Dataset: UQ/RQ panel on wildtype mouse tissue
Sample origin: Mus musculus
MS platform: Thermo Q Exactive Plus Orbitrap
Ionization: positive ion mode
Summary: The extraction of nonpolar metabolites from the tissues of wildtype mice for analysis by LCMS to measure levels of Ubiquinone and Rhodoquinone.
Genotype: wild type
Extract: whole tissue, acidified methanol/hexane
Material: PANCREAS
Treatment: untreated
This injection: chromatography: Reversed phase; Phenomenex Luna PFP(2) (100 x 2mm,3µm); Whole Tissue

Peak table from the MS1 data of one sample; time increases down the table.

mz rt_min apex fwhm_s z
797.589 0.47 1.5e4 2 -
740.526 0.47 1.4e4 1 -
780.589 0.48 3.8e4 5 1
844.621 0.48 2.5e4 7 -
634.453 0.48 2.2e4 4 -
678.478 0.48 2.0e4 4 -
892.660 0.48 1.9e4 2 -
722.502 0.48 1.8e4 5 -
776.563 0.48 3.4e4 4 -
954.791 0.48 2.2e4 2 1
800.632 0.48 2.2e4 4 -
864.637 0.48 2.1e4 3 -
902.756 0.48 2.0e4 3 1
644.496 0.48 1.5e4 4 -
900.747 0.48 1.5e4 4 -
642.514 0.48 1.4e4 2 -
633.582 0.48 1.4e4 5 -
679.483 0.48 1.4e4 1 -
692.407 0.48 3.4e4 1 1
736.433 0.48 2.3e4 2 -
728.563 0.48 2.3e4 3 1
846.617 0.48 2.0e4 5 -
692.519 0.48 1.8e4 4 1
709.504 0.48 1.4e4 6 -
648.379 0.48 3.9e4 1 1
604.351 0.48 3.6e4 2 1
652.413 0.48 3.1e4 1 1
796.583 0.48 2.9e4 4 -
752.551 0.48 2.3e4 4 -
807.576 0.48 2.1e4 6 -
696.438 0.48 2.1e4 2 -
850.567 0.48 1.9e4 1 -
827.571 0.48 1.5e4 2 -
902.571 0.49 2.7e4 2 -
877.559 0.49 1.8e4 9 -
864.557 0.49 1.6e4 2 -
928.586 0.49 1.5e4 10 1
886.545 0.49 1.7e4 1 -
902.590 0.50 2.2e4 2 -
665.462 0.50 1.7e4 6 -
